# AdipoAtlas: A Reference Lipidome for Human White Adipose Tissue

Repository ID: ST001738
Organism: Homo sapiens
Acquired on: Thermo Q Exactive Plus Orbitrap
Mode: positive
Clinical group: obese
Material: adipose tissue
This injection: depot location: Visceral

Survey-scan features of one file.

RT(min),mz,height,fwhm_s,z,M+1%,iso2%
15.22,100.076,6.6e6,21,-,-,-
15.26,158.027,1.4e7,6,-,-,-
15.32,730.537,8.0e6,25,-,-,-
15.34,158.027,1.3e7,4,1,7,-
15.40,158.027,1.3e7,4,-,-,-
15.46,689.559,8.3e6,16,1,40,8
15.48,214.090,2.0e8,116,-,-,-
15.48,158.027,1.4e7,5,1,7,5
15.48,216.085,9.1e6,83,-,-,-
15.57,144.982,9.3e6,9,-,-,-
15.58,533.418,6.3e6,11,-,-,-
15.62,158.027,1.4e7,13,1,7,-
15.70,780.553,1.2e7,16,1,52,-
15.83,431.388,2.0e7,2,-,-,-
15.89,430.381,2.9e7,11,-,-,-
15.89,756.553,1.4e7,25,1,45,13
15.89,429.373,1.3e7,11,-,-,-
15.89,554.478,1.1e7,9,1,37,7
15.89,782.569,9.6e6,35,1,44,13
15.89,144.982,9.5e6,22,-,-,-
15.89,559.433,7.0e6,13,1,35,-
15.91,431.388,3.2e7,7,1,32,5
15.91,165.091,7.2e6,9,1,11,-
15.98,431.389,1.2e7,4,-,-,-
16.01,198.185,1.3e7,948,-,-,-
16.01,100.076,7.6e6,60,-,-,-
16.05,570.547,1.3e7,7,1,40,8
16.05,510.488,6.6e6,9,1,34,7
16.09,369.351,1.2e7,11,1,28,-
16.09,744.553,1.1e7,10,1,42,11
16.12,184.073,6.8e6,3,-,-,-
16.15,536.503,1.4e7,11,1,40,7
16.15,518.493,6.1e6,10,1,36,9
16.16,184.073,1.5e7,6,-,-,-
16.16,558.485,6.2e6,10,1,39,7
16.18,144.982,7.5e6,5,-,-,-
16.22,703.574,3.5e8,12,1,43,10
16.22,725.556,6.4e7,11,1,42,10
16.22,806.568,4.0e7,12,1,54,15
16.24,1406.141,6.0e6,7,1,85,47
16.25,764.558,7.1e6,13,-,-,-
16.26,144.982,7.5e6,4,-,-,-
16.28,158.027,1.4e7,25,-,-,-
16.28,216.085,1.0e7,33,-,-,-
16.32,144.982,7.8e6,3,-,-,-
16.34,198.185,1.2e7,28,-,-,-
16.35,738.646,3.7e7,13,1,42,11
16.35,706.537,3.5e7,14,-,-,-
16.35,760.628,6.0e6,11,1,42,11
16.36,144.982,8.2e6,3,-,-,-
16.39,216.085,9.6e6,5,-,-,-
16.41,707.541,1.5e7,14,1,23,-
16.42,144.982,6.6e6,6,-,-,-
16.47,729.590,1.2e7,13,1,45,-
16.47,754.535,1.0e7,15,1,42,-
16.49,216.085,8.7e6,10,-,-,-
16.52,732.553,1.8e8,14,1,44,11
16.57,782.568,2.1e8,12,1,49,13
16.57,804.550,1.3e7,12,-,-,-
16.59,158.027,1.5e7,12,-,-,-
16.61,144.982,6.3e6,8,-,-,-
16.62,808.584,5.1e7,13,1,51,13
16.62,805.554,6.4e6,12,1,19,-
16.63,216.085,8.6e6,3,-,-,-
16.68,216.085,8.4e6,4,-,-,-
16.71,556.530,1.6e7,10,1,42,7
16.77,758.569,5.6e8,13,1,47,12
16.77,784.584,1.1e8,15,1,49,13
16.80,216.085,9.5e6,7,-,-,-
16.85,705.590,1.6e7,12,-,-,-
16.87,780.550,2.4e7,22,1,47,-
16.87,100.076,6.4e6,9,-,-,-
16.87,706.593,6.0e6,13,1,28,-
16.89,144.982,6.1e6,8,-,-,-
16.92,100.076,6.5e6,3,-,-,-
16.94,158.027,1.5e7,20,-,-,-
16.94,144.982,6.9e6,8,-,-,-
16.95,216.085,1.0e7,17,-,-,-
16.98,100.076,6.7e6,5,-,-,-
17.00,806.566,5.9e6,39,-,-,-
17.02,100.076,6.3e6,5,-,-,-
17.06,144.982,6.9e6,3,-,-,-
17.09,753.613,2.1e8,15,1,44,-
17.09,663.453,2.8e7,11,-,-,-
17.09,775.594,1.5e7,20,1,45,11
17.09,752.606,1.4e7,13,-,-,-
17.09,556.493,1.1e7,14,1,33,6
17.09,521.456,6.2e6,14,1,37,-
17.11,144.982,6.3e6,3,-,-,-
17.11,664.456,1.3e7,10,-,-,-
17.13,755.619,2.3e7,15,-,-,-
17.13,720.553,8.4e6,14,1,46,-
17.14,216.085,8.3e6,2,-,-,-
17.16,100.076,6.6e6,11,-,-,-
17.18,766.574,6.6e7,15,1,49,13
17.18,746.569,1.3e7,16,1,42,12
17.18,716.558,1.3e7,17,1,45,9
17.19,216.085,8.7e6,3,-,-,-
17.20,158.027,1.5e7,12,-,-,-
17.23,216.085,9.6e6,4,-,-,-
17.24,792.589,1.6e7,16,1,50,14
17.30,216.085,8.4e6,4,-,-,-
17.32,198.185,1.2e7,51,-,-,-
17.32,582.509,1.0e7,18,1,40,8
17.32,100.076,7.5e6,22,-,-,-
17.32,587.464,6.3e6,10,1,38,-
17.39,158.027,1.5e7,6,1,7,-
17.42,724.527,2.2e7,11,1,44,11
17.42,794.605,1.7e7,14,1,53,-
17.42,750.542,1.1e7,11,1,42,11
17.42,608.524,1.0e7,11,1,36,-
17.43,144.982,7.0e6,16,-,-,-
17.45,742.574,8.7e7,15,1,46,-
17.47,216.085,1.1e7,11,-,-,-
17.48,144.982,6.8e6,2,-,-,-
17.49,158.027,1.3e7,3,1,7,-
17.51,538.519,1.4e7,10,1,37,7
17.51,764.556,1.0e7,15,1,46,-
17.51,744.579,9.5e6,13,1,17,2
17.51,520.509,6.0e6,10,1,40,7
17.52,768.589,3.4e7,16,1,49,-
17.52,560.501,8.4e6,9,1,39,7
17.55,810.600,7.7e6,19,1,51,14
17.55,772.584,7.2e6,16,1,46,-
17.57,216.085,9.3e6,5,-,-,-
17.60,144.982,7.8e6,8,-,-,-
17.65,590.512,8.0e6,8,1,40,8
17.65,144.982,7.1e6,3,-,-,-
17.67,158.027,1.5e7,14,1,8,1
17.67,216.085,9.6e6,8,-,-,-
17.68,550.519,9.2e6,10,1,39,8
17.68,700.527,7.7e6,12,-,-,-
17.68,568.530,9.5e6,10,1,36,8
17.68,834.600,9.3e6,11,1,56,-
17.68,771.608,8.0e6,11,-,-,-
17.70,100.076,6.5e6,5,-,-,-
17.71,744.590,2.6e7,10,1,45,12
17.71,770.606,1.7e7,11,-,-,-
17.76,184.073,7.1e6,5,-,-,-
17.78,731.605,4.5e7,11,1,46,11
17.81,783.569,8.1e6,25,-,-,-
17.82,734.569,1.8e8,13,1,44,11
17.83,184.073,9.0e6,10,1,6,-
17.85,158.027,1.3e7,6,-,-,-
17.87,760.584,5.8e8,14,1,47,12
17.87,782.566,1.7e7,25,-,-,-
17.88,158.027,1.3e7,2,-,-,-
17.89,216.085,9.6e6,8,-,-,-
17.95,158.027,1.4e7,6,-,-,-
17.95,757.621,7.9e6,16,-,-,-
17.99,810.600,8.8e7,13,1,51,12
18.05,216.085,9.3e6,6,-,-,-
18.13,158.027,1.5e7,16,-,-,-
18.13,216.085,9.4e6,6,-,-,-
18.14,768.553,8.1e6,10,-,-,-
18.14,100.076,7.9e6,203,-,-,-
18.20,144.982,6.3e6,9,-,-,-
18.23,216.085,9.6e6,4,-,-,-
18.25,786.600,2.3e8,16,1,49,13
18.27,808.582,2.3e7,16,1,47,-
18.29,216.085,9.3e6,3,-,-,-
18.31,144.982,7.0e6,7,-,-,-
18.32,158.027,1.4e7,2,-,-,-
18.36,158.027,1.6e7,11,1,7,5
18.36,216.085,1.0e7,4,-,-,-
18.38,563.464,9.9e6,10,1,37,8
18.39,523.472,1.4e7,9,1,37,7
18.41,558.509,1.4e7,10,1,33,7
18.42,584.525,6.1e7,10,1,39,7
18.43,549.487,3.5e7,10,1,38,8
18.45,589.480,3.4e7,13,1,41,-
18.45,216.085,1.0e7,12,-,-,-
18.51,144.982,7.1e6,9,-,-,-
18.62,744.589,4.0e7,17,1,47,-
18.62,718.574,2.1e7,17,1,45,-
18.62,812.615,1.9e7,16,1,51,14
18.62,794.605,7.5e6,16,1,51,13
18.62,144.982,7.2e6,8,-,-,-
18.63,774.600,6.8e6,17,1,47,14
18.63,702.542,6.4e6,11,-,-,-
18.64,216.085,9.6e6,8,-,-,-
18.66,158.027,1.5e7,8,-,-,-
18.69,575.503,1.9e7,10,1,38,-
18.70,610.540,7.0e7,11,1,41,8
18.70,601.519,7.1e6,10,1,43,-
18.70,636.556,4.2e7,10,1,44,7
18.71,615.495,4.0e7,15,1,41,8
18.71,641.511,2.5e7,13,1,40,10
18.71,752.558,1.3e7,11,1,48,14
18.71,144.982,7.1e6,4,-,-,-
18.76,772.622,6.2e6,15,1,50,13
18.80,746.606,1.9e7,19,1,46,12
18.81,158.027,1.7e7,6,-,-,-
18.90,770.605,1.1e7,21,1,50,-
18.90,720.590,9.7e6,19,1,47,-
18.90,144.982,7.6e6,44,-,-,-
18.96,158.027,1.6e7,10,-,-,-
18.96,216.085,1.0e7,20,-,-,-
19.05,158.027,1.6e7,5,-,-,-
19.06,833.650,7.1e6,13,1,51,14
19.09,811.668,2.5e7,16,1,50,-
19.15,216.085,9.7e6,6,-,-,-
19.16,781.619,7.6e6,13,1,43,11
19.17,759.637,3.4e7,11,1,45,11
19.17,810.598,1.1e7,19,-,-,-
19.19,216.085,8.7e6,3,-,-,-
19.24,788.616,9.3e7,17,1,48,13
19.24,762.600,1.6e7,16,-,-,-
19.27,785.652,1.8e7,16,1,47,-
19.27,763.603,7.8e6,16,-,-,-
19.42,158.027,1.6e7,14,-,-,-
19.51,158.027,1.6e7,3,1,7,1
19.58,643.527,2.3e7,13,1,41,13
19.58,647.540,7.6e6,12,1,22,-
19.59,607.548,7.5e6,9,-,-,-
19.59,144.982,7.4e6,4,-,-,-
19.62,612.556,1.5e8,10,1,40,8
19.62,638.571,7.8e7,10,1,41,12
19.62,577.519,7.7e7,9,1,41,8
19.62,641.581,6.7e7,9,1,37,7
19.62,617.511,4.8e7,15,1,40,-
19.62,603.534,2.4e7,9,1,43,-
19.62,646.537,2.2e7,12,-,-,-
19.62,606.544,2.0e7,9,-,-,-
19.62,339.289,1.8e7,10,1,23,3
19.62,313.273,1.5e7,10,1,23,-
19.62,586.540,1.5e7,10,1,35,7
19.62,551.503,1.5e7,10,1,38,7
19.62,342.299,6.9e6,8,1,18,-
19.62,595.529,6.3e6,10,1,39,-
19.65,158.027,1.7e7,10,-,-,-
19.65,216.085,1.1e7,27,-,-,-
19.71,216.085,1.1e7,35,-,-,-
19.75,578.587,9.9e6,10,1,41,9
19.75,144.982,7.8e6,10,-,-,-
19.81,144.982,7.8e6,7,-,-,-
19.91,158.027,1.6e7,6,-,-,-
19.92,668.595,1.1e7,10,1,48,10
19.92,799.668,6.6e6,19,1,52,-
19.94,646.613,8.8e6,10,1,44,12
19.96,158.027,1.6e7,5,1,7,-
19.97,144.982,7.5e6,7,-,-,-
20.08,158.027,1.7e7,8,-,-,-
20.13,813.684,7.1e7,13,1,53,14
20.13,835.666,2.0e7,15,1,53,13
20.18,158.027,1.5e7,3,-,-,-
20.23,158.027,1.6e7,4,1,7,-
20.34,787.668,4.5e7,15,1,50,13
20.34,809.650,1.3e7,17,1,47,-
20.43,158.027,1.7e7,10,-,-,-
20.46,158.027,1.7e7,3,-,-,-
20.50,158.027,1.7e7,3,-,-,-
20.50,216.085,1.1e7,20,-,-,-
20.69,158.027,1.8e7,13,-,-,-
20.69,144.982,7.9e6,49,-,-,-
20.78,645.542,7.2e6,11,1,45,9
20.79,606.618,7.5e6,9,1,43,9
20.85,144.982,7.5e6,110,-,-,-
20.91,670.610,8.4e6,10,1,51,10
20.96,801.684,8.8e6,19,1,49,12
21.01,158.027,1.7e7,3,-,-,-
21.16,158.027,1.6e7,3,1,7,-
21.20,670.610,7.3e6,12,1,47,12
21.24,158.027,1.7e7,5,1,7,-
21.30,158.027,1.7e7,5,1,7,-
21.38,158.027,1.7e7,4,-,-,-
21.45,815.699,2.1e7,15,1,53,15
21.45,837.681,6.9e6,12,1,48,13
21.49,158.027,1.8e7,4,-,-,-
21.61,158.027,1.7e7,7,-,-,-
21.66,158.027,1.9e7,4,1,7,5
21.66,141.000,6.3e6,3,-,-,-
21.83,158.027,1.8e7,7,1,7,-
21.86,158.027,1.9e7,4,1,8,1
21.93,158.027,1.9e7,4,-,-,-
21.93,141.000,6.0e6,7,-,-,-
22.01,214.090,2.7e8,383,-,-,-
22.01,216.085,1.2e7,103,-,-,-
22.12,158.027,1.8e7,4,-,-,-
22.33,158.027,2.0e7,6,1,6,-
22.44,158.027,2.0e7,7,-,-,-
22.60,158.027,2.0e7,17,-,-,-
22.61,141.000,6.0e6,4,-,-,-
22.81,141.000,6.1e6,5,-,-,-
22.87,214.090,2.8e8,40,-,-,-
22.87,158.027,2.0e7,4,-,-,-
22.87,141.000,6.0e6,3,-,-,-
22.99,158.027,2.0e7,7,-,-,-
22.99,231.116,9.9e6,363,-,-,-
23.08,766.691,1.6e7,7,1,49,14
23.09,818.722,2.2e7,10,-,-,-
23.09,792.707,1.9e7,11,1,53,14
23.09,823.678,8.1e6,11,1,55,16
23.09,100.076,7.3e6,58,-,-,-
23.09,797.662,7.1e6,13,1,51,15
23.11,819.726,1.3e7,10,-,-,-
23.15,158.027,2.1e7,14,-,-,-
23.15,141.000,6.5e6,12,-,-,-
23.21,845.741,7.1e6,17,-,-,-
23.24,844.738,1.2e7,17,-,-,-
23.28,158.027,2.0e7,3,-,-,-
23.28,216.085,1.3e7,67,-,-,-
23.30,870.754,9.6e6,16,1,60,18
23.30,896.769,6.6e6,9,1,59,-
23.31,158.027,1.9e7,3,-,-,-
23.38,158.027,2.0e7,5,-,-,-
23.38,141.000,6.3e6,3,-,-,-
23.53,216.085,1.3e7,16,-,-,-
23.53,141.000,6.1e6,5,-,-,-
23.55,825.693,8.4e6,11,1,57,-
23.59,158.027,2.0e7,8,1,7,-
23.60,141.000,6.1e6,5,-,-,-
23.62,820.738,7.4e7,10,1,54,16
23.62,794.722,4.1e7,8,1,54,15
23.65,158.027,2.1e7,5,-,-,-
23.67,846.754,9.5e7,7,1,57,17
23.67,768.707,7.9e6,6,1,50,15
23.68,851.709,1.1e7,11,1,60,20
23.72,158.027,2.0e7,5,-,-,-
23.75,898.785,3.2e7,9,1,63,20
23.77,872.769,6.7e7,12,1,60,20
23.77,877.725,1.2e7,9,1,62,20
23.82,141.000,6.3e6,5,-,-,-
23.86,158.027,2.0e7,7,1,7,-
23.89,834.754,6.0e6,11,1,59,-
23.89,860.769,5.9e6,10,1,61,-
23.94,141.000,6.1e6,2,-,-,-
23.95,214.090,2.9e8,87,-,-,-
23.95,158.027,2.2e7,5,1,6,5
23.96,216.085,1.4e7,25,1,11,1
24.01,158.027,2.1e7,5,1,7,-
24.03,924.800,7.6e6,9,1,67,21
24.09,853.725,1.0e7,11,1,57,-
24.13,848.769,1.7e8,9,1,57,17
24.13,900.800,7.6e7,10,1,63,20
24.13,823.757,4.0e7,10,-,-,-
24.20,874.785,2.0e8,10,1,61,19
24.20,822.754,7.2e7,9,-,-,-
24.20,879.740,1.4e7,17,1,59,-
24.20,824.760,1.2e7,10,-,-,-
24.20,796.738,1.0e7,10,1,53,15
24.22,158.027,1.9e7,11,-,-,-
24.27,158.027,2.0e7,4,-,-,-
24.33,158.027,2.0e7,3,-,-,-
24.37,216.085,1.2e7,20,-,-,-
24.42,862.785,9.7e6,10,1,60,17
24.44,141.000,6.0e6,5,-,-,-
24.45,216.085,1.3e7,3,1,1,-
24.52,214.090,2.8e8,7,1,12,5
24.52,141.000,6.3e6,4,-,-,-
24.60,907.772,1.0e7,7,1,60,20
24.66,902.816,9.4e7,11,1,60,20
24.66,905.826,2.1e7,9,1,50,14
24.66,100.076,7.4e6,31,-,-,-
24.71,876.801,2.2e8,10,1,61,20
24.71,881.756,1.3e7,16,1,59,19
24.72,216.085,1.2e7,2,-,-,-
24.77,850.785,6.5e7,11,1,59,18
24.78,141.000,6.3e6,13,-,-,-
24.87,824.769,8.2e6,9,1,56,14
24.89,214.090,3.0e8,29,-,-,-
24.89,158.027,2.0e7,7,1,6,5
24.96,158.027,1.9e7,7,1,7,5
24.96,216.085,1.3e7,75,-,-,-
25.03,141.000,6.1e6,3,-,-,-
25.10,231.116,1.1e7,260,1,11,-
25.10,141.000,6.0e6,6,-,-,-
25.28,158.027,1.9e7,3,1,7,-
25.28,141.000,6.0e6,5,-,-,-
25.35,158.027,2.0e7,4,1,7,-
25.36,141.000,6.2e6,6,-,-,-
25.44,904.832,1.7e7,13,1,65,21
25.44,909.787,7.4e6,14,1,67,20
25.46,214.090,2.9e8,54,-,-,-
25.46,158.027,2.1e7,14,1,7,-
25.46,141.000,6.3e6,4,-,-,-
25.52,878.816,1.2e7,12,1,64,19
25.59,141.000,6.1e6,7,-,-,-
25.64,100.076,6.9e6,32,-,-,-
25.75,100.076,6.6e6,12,-,-,-
25.82,158.027,2.1e7,22,-,-,-
25.82,141.000,6.3e6,13,-,-,-
25.86,141.000,6.1e6,4,-,-,-
25.96,100.076,6.0e6,3,1,12,-
25.98,198.185,1.5e7,964,-,-,-
26.23,158.027,2.0e7,11,1,6,-
26.23,141.000,6.2e6,14,-,-,-
26.34,214.090,2.9e8,36,-,-,-
26.34,158.027,2.0e7,3,1,7,5
26.34,216.085,1.3e7,52,-,-,-
26.34,141.000,6.2e6,3,-,-,-
26.43,141.000,6.1e6,6,-,-,-
26.46,158.027,2.1e7,13,1,7,-
26.53,141.000,6.2e6,6,-,-,-
26.61,214.090,2.8e8,6,-,-,-
26.62,141.000,6.0e6,4,-,-,-
26.81,214.090,2.8e8,8,-,-,-
26.81,141.000,5.9e6,9,-,-,-
26.82,100.076,6.8e6,45,-,-,-
26.90,158.027,2.1e7,11,-,-,-
